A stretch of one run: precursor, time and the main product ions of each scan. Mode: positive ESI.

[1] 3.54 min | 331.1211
72.090=8|86.101=12|110.075=9|120.085=18|123.048=35|149.064=100|150.066=10|152.075=92|153.080=10|161.063=30|170.086=35|173.131=8|198.073=12|211.152=9|259.118=17|283.127=9|287.128=10|295.103=10

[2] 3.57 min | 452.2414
86.102=10|100.081=38|101.084=2|120.086=4|126.097=2|128.076=2|146.086=100|147.089=7|156.071=11|166.091=3|169.138=2|213.164=7|239.180=4|241.158=6|259.169=19|260.172=3|279.174=2|287.163=2

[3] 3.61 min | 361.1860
84.088=3|86.100=2|110.075=4|120.085=11|130.091=2|133.104=2|135.050=2|136.083=3|137.062=3|231.127=3|233.109=2|253.093=2|289.165=100|290.168=15|291.162=2|299.122=2|303.183=2|361.186=80

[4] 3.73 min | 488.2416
86.102=4|102.060=2|108.049=10|120.050=2|120.086=6|122.065=14|126.060=9|138.060=20|148.044=4|166.055=100|166.091=3|167.059=11|170.123=8|251.143=2|295.168=12|296.170=2|341.173=4|488.242=24

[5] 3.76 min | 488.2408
86.102=5|108.049=9|120.086=8|122.065=15|123.069=2|126.059=10|138.060=19|148.045=4|166.054=100|166.091=2|167.057=11|170.122=6|243.091=3|251.142=3|295.168=13|296.172=2|341.173=3|488.242=23

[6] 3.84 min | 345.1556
72.086=9|86.102=11|95.093=7|107.092=10|121.106=7|145.103=7|147.119=12|159.097=8|166.090=13|184.103=9|273.135=100|274.139=16|287.152=14|291.079=8|299.106=12|309.091=13|327.103=13|345.155=99

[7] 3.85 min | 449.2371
86.102=8|100.082=4|110.076=9|120.087=12|124.044=4|128.077=4|130.072=4|146.087=9|156.081=6|157.138=4|159.097=8|180.107=4|272.174=4|279.176=5|377.217=93|378.221=24|379.218=5|449.238=100

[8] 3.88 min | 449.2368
72.088=12|86.103=17|100.080=12|112.082=16|120.086=28|136.080=15|146.087=25|156.078=9|159.096=9|180.106=18|185.133=11|188.078=9|271.167=10|347.146=9|377.218=100|378.224=25|447.223=12|449.241=94

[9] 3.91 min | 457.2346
70.072=9|107.054=24|116.074=12|120.086=12|124.079=8|126.096=25|130.092=10|134.066=9|143.124=16|144.106=24|199.184=10|206.122=100|207.124=16|229.159=34|291.175=14|292.158=22|309.184=45|310.187=10

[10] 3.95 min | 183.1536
72.088=100|129.074=4|136.082=16|140.965=5|143.088=5|158.973=5|174.989=7|176.985=13

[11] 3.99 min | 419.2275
84.087=2|86.103=2|107.091=1|110.076=2|120.087=2|124.081=1|130.070=2|132.107=1|159.097=2|167.075=2|240.164=3|258.171=3|289.170=3|347.207=100|348.211=16|349.214=2|417.274=2|419.227=88

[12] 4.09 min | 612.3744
86.102=31|157.138=100|171.117=20|185.134=48|227.106=27|242.155=72|270.186=34|318.180=27|327.243=27|340.190=21|341.222=15|355.237=18|393.243=18|411.254=15|431.264=22|454.305=14|518.257=20|536.267=24

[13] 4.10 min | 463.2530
86.102=3|104.058=10|110.077=12|120.086=7|133.037=10|146.088=5|150.063=17|156.081=26|180.107=3|188.074=3|192.107=16|333.191=3|344.176=6|391.233=85|392.237=20|461.261=4|461.300=6|463.253=100

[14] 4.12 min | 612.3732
86.101=16|157.138=51|185.130=13|227.106=17|242.154=34|270.184=17|327.242=12|333.064=18|343.168=21|344.173=12|359.163=12|466.236=100|467.241=71|468.250=55|469.255=12|536.264=21|591.317=29|592.321=16

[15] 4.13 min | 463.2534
86.103=8|104.059=6|110.077=29|120.086=9|133.036=15|146.101=7|150.062=32|156.082=39|180.107=5|192.106=35|233.165=4|343.170=4|344.179=10|391.232=72|392.237=20|418.272=4|461.261=9|463.253=100

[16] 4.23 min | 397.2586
105.075=9|109.108=7|121.108=8|147.085=9|159.120=8|173.103=8|175.079=13|201.094=15|271.172=11|342.248=8|346.088=13|359.270=9|361.288=8|377.233=11|379.237=7|379.297=7|395.243=38|397.259=100

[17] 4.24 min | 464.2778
86.102=11|109.107=10|110.077=60|120.083=11|126.027=15|147.122=9|156.082=100|161.138=10|187.149=76|188.153=13|199.150=12|213.168=11|269.194=9|344.171=10|391.234=18|461.254=11|461.300=10|462.264=21

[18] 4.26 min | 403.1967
84.086=3|120.087=3|131.090=3|159.098=2|159.120=3|175.120=2|213.169=2|273.139=3|273.172=9|295.127=2|331.176=100|332.181=16|333.177=2|345.195=12|346.190=4|357.160=6|401.255=3|403.198=91

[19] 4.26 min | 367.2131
93.074=8|95.090=7|107.089=8|124.081=10|125.088=8|134.102=18|145.105=9|155.092=8|157.108=10|159.121=8|194.125=10|197.134=8|206.122=17|276.202=8|285.189=7|365.167=7|365.192=10|367.214=100

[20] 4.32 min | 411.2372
95.092=8|145.034=9|147.048=10|177.059=22|223.031=9|327.056=9|349.235=8|351.057=8|369.068=97|370.071=15|387.077=100|388.080=25|391.215=8|393.231=14|395.243=9|409.221=37|409.256=12|411.237=72

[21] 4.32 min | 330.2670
91.062=7|95.093=7|107.091=11|120.086=9|123.051=6|125.101=10|137.064=9|145.105=6|149.068=7|169.105=6|173.138=8|211.030=6|211.080=100|212.082=15|253.090=60|254.091=7|271.100=28|272.109=8

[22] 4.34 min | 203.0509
97.974=7|103.059=10|107.054=16|119.055=9|131.053=6|147.052=6|150.036=14|155.032=17|156.068=7|159.046=6|160.995=12|164.036=100|171.044=6|173.041=49|178.083=5|179.004=13|182.046=22|197.018=12

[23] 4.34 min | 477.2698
110.075=2|124.082=2|126.097=3|229.079=2|247.089=4|287.123=2|325.153=4|333.176=4|347.208=2|351.187=13|352.192=3|369.197=9|399.127=5|405.248=76|406.251=18|433.160=3|475.276=3|477.269=100

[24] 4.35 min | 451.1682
110.076=17|120.086=5|156.081=25|223.028=6|241.044=5|288.200=7|324.150=4|351.189=5|369.067=99|370.068=28|376.205=10|387.077=100|388.083=27|389.084=4|389.282=5|435.287=6|448.225=11|449.250=9

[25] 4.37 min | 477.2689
110.077=3|147.118=2|156.077=2|229.078=3|247.087=4|333.173=5|351.187=14|352.189=5|369.198=7|370.202=3|405.248=75|406.252=18|433.163=4|435.175=3|451.169=5|462.267=2|475.274=4|477.269=100

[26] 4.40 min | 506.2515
144.070=10|145.106=9|154.090=15|182.086=30|184.065=16|200.096=78|227.108=25|228.090=23|251.143=15|267.176=10|269.153=10|295.170=25|309.092=14|313.180=100|314.183=18|327.103=12|503.306=10|504.313=11

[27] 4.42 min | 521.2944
86.101=2|110.076=2|136.080=2|137.064=2|177.061=2|180.108=2|243.094=3|293.217=2|345.180=2|378.155=5|449.274=52|450.279=13|451.285=2|500.216=2|518.298=2|519.288=5|519.332=4|521.296=100

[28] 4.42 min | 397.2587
103.081=11|107.092=10|131.076=37|147.088=11|147.124=8|175.083=8|189.094=8|263.087=20|271.172=14|331.078=8|331.208=10|342.244=9|346.089=14|361.289=18|377.228=12|379.240=9|395.245=84|397.259=100

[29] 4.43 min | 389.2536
105.075=4|107.092=4|121.107=4|133.107=4|144.090=5|145.106=6|159.122=8|182.120=3|227.147=6|228.051=10|234.116=3|245.157=4|317.199=9|318.196=5|353.245=7|387.084=4|387.233=5|389.253=100

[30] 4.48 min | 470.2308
110.076=4|137.064=3|156.081=10|164.074=3|180.107=6|228.053=3|247.089=4|261.128=15|333.179=3|345.147=100|346.151=25|347.154=4|349.171=5|351.188=6|367.183=6|369.199=4|467.275=4|468.306=8

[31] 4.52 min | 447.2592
110.076=4|124.081=24|134.033=5|136.067=3|140.112=17|145.106=3|156.083=3|163.117=2|223.140=2|253.195=10|279.235=2|317.197=2|351.185=4|369.197=3|375.238=100|376.243=22|445.265=6|447.259=97

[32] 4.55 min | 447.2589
110.077=4|124.081=16|130.093=2|134.033=3|136.067=4|140.112=12|145.104=2|156.081=4|159.121=3|253.195=7|271.208=3|351.186=5|369.197=3|375.238=100|376.242=21|377.247=3|445.258=4|447.260=94

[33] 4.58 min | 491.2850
120.087=2|149.102=2|229.080=3|233.166=2|247.088=4|333.178=3|349.174=3|351.188=12|367.180=2|369.198=11|370.197=2|387.207=4|419.264=80|420.269=17|421.268=2|489.242=3|489.316=7|491.285=100

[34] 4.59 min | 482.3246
110.077=47|111.081=5|119.093=5|125.102=5|156.081=100|157.087=8|157.104=6|180.108=6|209.135=10|330.167=5|331.170=10|351.234=7|358.157=8|359.164=23|360.166=8|369.247=12|480.305=7|482.324=41

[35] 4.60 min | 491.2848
120.085=2|149.102=2|180.107=3|204.070=2|247.088=2|284.239=2|333.177=3|349.173=2|351.188=8|361.226=2|367.131=2|369.197=7|387.207=3|419.264=76|420.268=15|421.273=2|489.315=4|491.285=100

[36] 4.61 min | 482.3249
110.076=48|125.102=7|131.076=7|133.108=9|156.082=100|157.084=10|180.111=12|271.148=7|330.163=9|331.165=18|358.154=28|359.163=74|360.164=17|369.243=14|436.325=7|479.287=9|480.309=21|482.325=33

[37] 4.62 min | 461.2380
121.104=5|136.068=6|144.107=10|149.102=5|152.063=10|177.060=7|229.075=6|331.208=6|335.191=8|353.206=9|389.217=100|390.220=20|403.231=12|458.339=10|459.166=9|459.236=9|459.277=7|461.239=96

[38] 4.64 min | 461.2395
136.068=7|144.107=19|145.107=7|159.122=6|228.052=19|247.091=8|256.046=6|271.123=7|315.086=7|331.214=14|335.194=10|355.195=6|389.218=73|390.219=21|403.238=16|459.241=8|459.287=8|461.238=100

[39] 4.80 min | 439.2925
85.034=47|103.081=37|123.049=100|124.051=16|131.075=85|132.079=11|137.064=24|144.106=9|163.081=11|177.059=10|249.190=19|250.147=10|267.172=9|277.182=66|351.091=11|379.214=24|437.257=17|439.286=33

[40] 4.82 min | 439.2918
85.034=13|103.080=24|123.051=27|131.076=63|137.064=100|145.034=9|151.079=8|175.137=8|249.186=9|250.146=10|267.174=11|277.182=15|308.070=30|351.087=24|351.186=8|422.164=9|437.221=7|437.252=9

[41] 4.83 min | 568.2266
355.266=7|393.214=11|411.223=46|412.227=12|429.234=42|430.237=12|447.243=47|448.245=11|465.254=17|491.179=11|509.190=22|510.191=6|527.200=100|528.203=26|529.202=8|545.210=46|546.214=13|565.374=7

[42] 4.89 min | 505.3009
147.119=2|159.122=2|184.066=2|200.096=3|313.182=2|337.254=2|355.268=20|356.267=3|373.276=3|374.281=2|381.193=2|411.252=3|433.280=64|434.285=15|435.289=2|503.291=3|503.332=4|505.302=100

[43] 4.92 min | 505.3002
86.102=3|133.107=4|182.085=3|184.063=7|200.096=10|228.090=4|295.172=4|313.174=6|341.172=3|355.267=17|356.267=4|373.277=5|433.279=40|434.283=11|447.294=6|503.300=7|503.337=8|505.301=100

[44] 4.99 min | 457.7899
107.091=7|147.121=12|149.100=24|159.121=13|161.136=7|171.120=6|173.137=9|337.255=7|351.192=14|355.264=19|389.253=100|390.255=8|427.194=6|429.237=12|431.265=13|447.242=16|455.265=8|456.245=8

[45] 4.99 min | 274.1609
105.074=18|107.091=18|119.090=28|131.090=16|133.106=21|145.105=30|147.123=32|159.123=36|161.139=18|187.111=29|200.117=24|206.118=77|215.123=100|217.077=16|224.130=86|233.136=18|234.954=14|269.191=14

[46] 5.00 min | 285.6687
95.091=12|105.075=15|133.106=11|145.106=14|159.122=22|161.138=11|187.111=14|197.112=20|200.119=22|203.065=13|203.105=11|206.119=52|209.124=11|215.124=67|224.130=100|233.134=28|269.193=11|271.126=13

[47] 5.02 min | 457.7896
109.108=9|119.092=9|121.107=14|133.106=12|147.122=15|149.102=41|159.122=10|189.130=13|297.201=11|333.176=9|351.184=20|355.262=11|369.194=14|389.251=100|390.258=11|429.234=11|447.242=19|455.257=9

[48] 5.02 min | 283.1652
95.092=19|105.075=14|107.091=15|121.108=16|145.106=20|147.122=15|159.122=36|187.111=18|191.112=18|197.112=28|200.118=32|206.119=76|215.124=96|224.129=100|233.134=40|251.098=14|269.110=15|271.124=19

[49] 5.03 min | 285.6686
95.092=12|105.076=12|133.106=10|145.107=14|147.122=12|159.121=19|161.137=10|187.110=15|191.111=10|196.115=11|197.113=14|200.118=17|206.118=57|209.124=10|215.124=68|224.130=100|233.135=35|269.110=10

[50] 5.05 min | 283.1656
95.090=12|105.075=17|133.106=12|144.067=9|145.106=15|159.122=31|161.138=14|173.140=11|178.104=14|187.113=15|197.113=13|200.121=22|206.119=55|215.124=67|224.129=100|233.135=32|269.112=13|271.129=11

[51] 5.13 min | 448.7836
95.090=10|107.091=9|109.108=9|124.081=24|137.052=9|140.111=18|159.121=21|161.138=13|253.197=17|355.266=34|411.224=10|428.249=10|429.235=32|430.234=13|445.231=10|446.269=24|446.403=8|447.244=100

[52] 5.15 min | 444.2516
94.071=5|122.065=20|124.080=28|138.096=100|139.100=8|140.112=31|141.115=4|207.153=17|208.156=4|233.169=3|235.147=8|251.179=42|252.182=7|253.195=9|279.173=9|355.266=4|400.228=3|444.252=17

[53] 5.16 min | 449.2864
107.090=7|124.081=100|125.084=9|135.120=7|140.112=55|141.114=10|147.121=11|159.121=11|161.137=7|195.142=8|253.195=24|254.199=9|355.267=24|356.267=8|411.221=9|429.234=23|446.265=25|447.244=62

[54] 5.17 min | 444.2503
94.070=4|120.085=4|122.065=21|124.080=41|133.106=3|138.096=100|139.098=9|140.112=34|159.122=4|166.090=3|207.152=17|233.167=4|235.146=5|251.180=45|252.182=9|253.195=18|279.173=8|444.250=16

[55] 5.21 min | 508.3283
135.121=18|203.075=17|245.157=32|258.190=27|287.167=53|304.192=22|312.201=48|313.200=16|330.211=24|344.225=34|355.261=22|390.229=24|411.251=24|413.270=100|414.274=18|445.160=19|505.336=56|506.337=26

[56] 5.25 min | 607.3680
166.091=2|180.106=2|279.235=2|289.162=1|293.190=1|435.293=1|467.251=6|480.250=2|485.258=10|486.264=3|535.347=18|536.355=4|565.219=3|569.242=2|583.220=1|604.351=2|605.335=2|607.368=100

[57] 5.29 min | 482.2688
86.102=3|132.086=2|158.101=8|169.139=5|176.112=20|177.115=3|188.148=8|245.168=5|289.195=20|290.198=4|317.183=25|318.187=5|335.193=100|336.197=18|337.197=3|353.203=69|354.206=13|355.209=3

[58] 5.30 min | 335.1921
93.074=5|95.090=6|97.972=4|123.049=4|133.106=5|145.106=4|147.000=10|149.064=4|161.136=5|179.108=4|180.108=5|205.079=4|211.111=4|237.157=4|317.185=26|333.185=4|335.193=100

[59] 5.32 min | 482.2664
86.102=2|158.101=4|160.081=2|169.137=2|176.111=12|188.148=5|241.160=2|245.170=3|269.190=2|289.195=11|290.195=2|317.183=24|318.186=3|335.193=100|336.196=17|337.197=2|353.203=62|354.206=10

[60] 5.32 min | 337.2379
95.092=7|97.973=8|123.018=4|123.048=9|128.991=6|147.002=8|149.063=6|163.080=9|165.003=5|177.058=5|263.102=4|317.183=29|335.194=100|337.238=8

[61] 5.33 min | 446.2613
109.106=38|121.106=38|124.080=46|133.105=62|138.096=78|140.112=76|146.031=100|147.122=38|153.106=44|173.137=37|251.180=47|253.199=34|333.147=38|339.187=77|427.242=52|428.242=43|443.282=45|444.251=43

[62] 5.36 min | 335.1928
128.989=9|129.075=5|135.119=7|145.039=5|145.106=5|146.999=6|147.128=6|149.139=5|165.095=5|197.050=6|277.119=8|317.185=27|335.194=100

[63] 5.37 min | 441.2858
81.076=3|149.101=6|204.179=5|267.209=3|268.211=7|277.207=5|299.033=3|317.183=24|333.177=3|335.193=100|336.196=21|337.194=3|353.203=57|354.206=11|355.205=3|399.208=5|439.271=4|441.284=62

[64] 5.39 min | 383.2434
72.087=7|83.092=6|95.092=6|119.092=5|151.080=13|163.079=11|165.096=5|187.116=5|257.196=5|275.207=13|292.232=8|346.278=22|350.308=31|363.305=19|367.335=14|381.265=5|381.316=5|383.243=100

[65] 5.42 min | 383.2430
81.077=10|131.090=10|135.087=11|145.107=10|151.081=26|163.079=14|247.210=12|257.194=10|275.204=13|292.230=12|346.278=46|347.282=14|350.309=38|363.305=36|367.334=29|381.263=11|381.316=9|383.242=100

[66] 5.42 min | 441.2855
107.091=4|121.106=3|147.120=3|149.101=8|151.079=3|189.130=3|228.054=3|317.183=20|318.189=4|333.182=4|335.192=100|336.196=21|337.212=4|339.188=3|353.203=57|354.205=10|439.268=5|441.284=79

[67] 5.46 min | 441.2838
95.091=6|111.062=4|135.087=3|138.096=5|149.100=5|189.129=4|197.138=4|301.163=5|317.184=32|318.188=5|333.182=3|335.193=100|336.196=21|337.205=5|353.202=62|354.207=12|439.267=6|441.283=56

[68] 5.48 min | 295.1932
81.076=4|93.076=4|95.090=6|107.090=5|123.049=100|124.053=9|137.064=7|147.120=4|149.066=4|151.116=4|154.080=5|163.081=7|174.096=11|189.083=4|191.062=6|203.115=12|249.105=4|277.185=5

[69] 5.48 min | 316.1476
110.104=4|120.086=8|121.094=10|124.081=10|138.098=6|147.122=6|149.099=4|178.060=5|180.107=100|181.109=11|204.041=5|206.055=5|214.079=5|222.049=23|224.063=13|240.058=27|242.077=13|258.069=12

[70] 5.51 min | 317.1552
120.087=4|121.095=7|124.081=11|138.096=10|166.091=5|178.059=6|180.107=100|181.110=11|196.069=5|204.038=9|206.052=9|214.080=5|222.048=22|224.062=14|240.059=33|241.061=5|242.073=14|258.068=13

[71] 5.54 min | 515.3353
180.107=32|181.109=6|184.077=7|195.103=6|303.172=6|347.128=10|349.145=8|365.142=7|367.157=9|413.239=6|431.250=14|447.294=5|449.260=37|450.262=5|465.254=10|467.268=11|513.321=16|515.337=100

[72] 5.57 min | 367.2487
105.074=4|107.090=4|180.112=4|332.299=5|334.317=5|337.211=3|365.268=22|367.250=100

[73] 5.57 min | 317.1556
81.076=32|83.092=30|95.091=69|97.107=31|107.091=36|109.107=46|119.091=26|121.107=48|133.106=42|135.121=51|137.065=37|147.121=43|149.137=34|161.137=33|163.153=31|180.106=100|242.076=26|263.241=37

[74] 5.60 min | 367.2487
72.086=7|95.091=11|105.076=12|110.078=9|133.105=8|243.101=9|282.031=14|337.209=8|348.294=21|349.169=7|355.223=11|365.210=9|365.272=96|365.320=17|367.250=100

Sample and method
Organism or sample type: Mus musculus
Instrument: impact
Study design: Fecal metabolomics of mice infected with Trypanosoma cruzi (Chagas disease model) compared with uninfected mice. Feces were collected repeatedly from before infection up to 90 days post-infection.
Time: day 90 post-infection
Material: feces
Infection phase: post
Method: LC-MS C18 positive ESI, maXis Impact
Treatment: Trypanosoma cruzi infection (CL+Luc)
Latitude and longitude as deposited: 32.84 N, 117.26 W
Extract: 50% methanol
Health: Chagas disease (infected)
Keywords: Chagas, fecal, Trypanosoma cruzi
Repository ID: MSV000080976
